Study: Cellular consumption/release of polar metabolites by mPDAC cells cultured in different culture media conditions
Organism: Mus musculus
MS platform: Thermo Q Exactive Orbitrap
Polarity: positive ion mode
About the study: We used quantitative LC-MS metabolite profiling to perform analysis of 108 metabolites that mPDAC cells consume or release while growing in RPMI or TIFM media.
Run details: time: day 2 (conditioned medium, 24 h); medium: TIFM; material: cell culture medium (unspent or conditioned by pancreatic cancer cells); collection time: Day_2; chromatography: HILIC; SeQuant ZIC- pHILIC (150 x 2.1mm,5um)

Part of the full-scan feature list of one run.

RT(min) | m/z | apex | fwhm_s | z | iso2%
10.43 | 189.091 | 1.3e6 | 12 | - | -
10.43 | 194.118 | 1.1e6 | 64 | - | -
10.43 | 113.071 | 1.0e6 | 16 | - | -
10.45 | 148.061 | 2.7e8 | 14 | 1 | -
10.45 | 153.078 | 1.7e8 | 14 | - | -
10.45 | 135.067 | 1.4e7 | 15 | - | -
10.45 | 102.055 | 1.8e6 | 13 | - | -
10.45 | 176.095 | 1.2e6 | 14 | - | -
10.45 | 359.170 | 1.1e6 | 9 | 1 | -
10.45 | 359.149 | 1.1e6 | 12 | - | -
10.47 | 155.082 | 1.2e6 | 14 | - | -
10.49 | 176.103 | 1.3e8 | 15 | 1 | 1
10.49 | 271.143 | 3.5e6 | 14 | - | -
10.49 | 148.056 | 1.8e6 | 12 | - | -
10.49 | 177.101 | 1.2e6 | 16 | - | -
10.49 | 153.073 | 1.1e6 | 8 | - | -
10.51 | 182.124 | 4.0e7 | 14 | - | -
10.51 | 159.077 | 2.9e7 | 15 | 1 | -
10.51 | 165.097 | 7.5e6 | 15 | - | -
10.51 | 198.085 | 2.5e6 | 13 | - | -
10.53 | 181.120 | 1.7e6 | 13 | - | -
10.53 | 200.103 | 1.1e6 | 15 | - | -
10.55 | 104.107 | 2.6e7 | 4 | - | -
10.59 | 118.061 | 6.6e6 | 7 | - | -
10.59 | 168.097 | 4.2e6 | 12 | - | -
10.59 | 190.108 | 2.0e6 | 85 | 1 | -
10.61 | 104.107 | 1.4e8 | 4 | 1 | -
10.61 | 162.077 | 9.2e6 | 11 | 1 | -
10.61 | 83.061 | 1.2e6 | 39 | - | -
10.61 | 144.066 | 1.0e6 | 11 | - | -
10.65 | 138.059 | 3.8e7 | 8 | - | -
10.65 | 134.045 | 2.5e7 | 11 | 1 | -
10.65 | 113.164 | 1.4e7 | 5 | - | -
10.65 | 363.167 | 1.5e6 | 11 | - | -
10.67 | 281.138 | 1.1e6 | 12 | - | -
10.74 | 104.103 | 5.0e6 | 12 | - | -
10.78 | 212.044 | 4.7e6 | 12 | 1 | -
10.80 | 104.107 | 9.3e8 | 5 | 1 | -
10.80 | 276.120 | 4.1e6 | 9 | 1 | -
10.82 | 113.164 | 4.0e7 | 13 | 1 | -
10.82 | 88.076 | 1.9e6 | 190 | - | -
10.82 | 182.085 | 1.2e6 | 26 | - | -
10.84 | 205.082 | 4.6e6 | 12 | 1 | -
10.86 | 104.093 | 1.6e6 | 14 | - | -
10.86 | 104.123 | 1.4e6 | 9 | - | -
10.88 | 104.104 | 6.6e6 | 14 | 1 | 3
10.88 | 105.104 | 3.3e6 | 19 | 1 | -
10.88 | 104.094 | 1.7e6 | 8 | - | -
10.88 | 106.114 | 1.1e6 | 14 | - | -
10.90 | 104.111 | 6.0e6 | 12 | - | -
10.90 | 104.097 | 2.2e6 | 10 | - | -
10.92 | 104.114 | 1.5e6 | 20 | - | -
10.94 | 105.111 | 4.7e7 | 10 | - | -
10.94 | 104.112 | 2.5e6 | 13 | - | -
11.00 | 104.120 | 1.7e6 | 14 | - | -
11.00 | 105.042 | 1.2e6 | 20 | - | -
11.02 | 104.071 | 1.0e7 | 43 | - | -
11.02 | 100.112 | 1.1e6 | 30 | - | -
11.04 | 122.071 | 2.0e6 | 13 | - | -
11.04 | 241.032 | 1.8e6 | 12 | 1 | 9
11.06 | 265.113 | 3.7e7 | 19 | 1 | 1
11.10 | 249.046 | 1.6e6 | 11 | - | -
11.12 | 144.048 | 2.1e6 | 18 | 1 | 7
11.12 | 267.108 | 1.4e6 | 18 | 1 | -
11.12 | 138.059 | 1.2e6 | 8 | - | -
11.14 | 142.027 | 9.5e6 | 7 | 1 | -
11.22 | 338.343 | 1.4e6 | 275 | - | -
11.24 | 83.061 | 1.1e6 | 98 | 1 | -
11.46 | 104.107 | 2.5e7 | 13 | - | -
11.68 | 104.071 | 5.4e6 | 6 | - | -
11.95 | 427.096 | 6.1e6 | 13 | 1 | 7
11.97 | 104.071 | 7.3e6 | 8 | - | -
11.97 | 203.151 | 1.3e6 | 17 | 1 | -
11.97 | 278.064 | 1.1e6 | 13 | 1 | -
12.03 | 114.067 | 6.2e6 | 74 | 1 | -
12.05 | 277.104 | 2.8e6 | 12 | 1 | 2
12.11 | 104.071 | 7.6e6 | 17 | - | -
12.17 | 156.077 | 3.2e6 | 63 | - | -
12.45 | 613.160 | 3.9e6 | 12 | 1 | 8
12.57 | 104.071 | 8.1e6 | 5 | 1 | -
12.63 | 104.071 | 7.5e6 | 24 | - | -
12.77 | 210.062 | 1.5e6 | 11 | 1 | 3
12.81 | 215.017 | 1.1e7 | 10 | 1 | 1
12.81 | 138.114 | 1.7e6 | 4 | - | -
12.81 | 256.044 | 1.3e6 | 10 | 1 | -
12.93 | 132.077 | 2.8e6 | 8 | 1 | -
12.93 | 239.140 | 2.4e6 | 338 | - | -
12.93 | 276.197 | 1.4e6 | 335 | - | -
12.97 | 202.181 | 2.6e6 | 335 | 1 | -
13.01 | 269.163 | 4.5e6 | 17 | 1 | -
13.03 | 121.088 | 2.3e6 | 13 | - | -
13.05 | 133.098 | 1.1e8 | 22 | 1 | -
13.05 | 138.114 | 2.7e7 | 22 | - | -
13.05 | 116.071 | 1.1e7 | 22 | - | -
13.05 | 134.101 | 6.6e6 | 22 | 1 | 1
13.05 | 115.087 | 4.5e6 | 17 | 1 | -
13.05 | 132.077 | 2.3e6 | 33 | 1 | -
13.15 | 88.076 | 1.4e6 | 59 | - | -
13.68 | 132.077 | 1.8e6 | 11 | - | -
13.70 | 104.071 | 6.7e6 | 21 | - | -
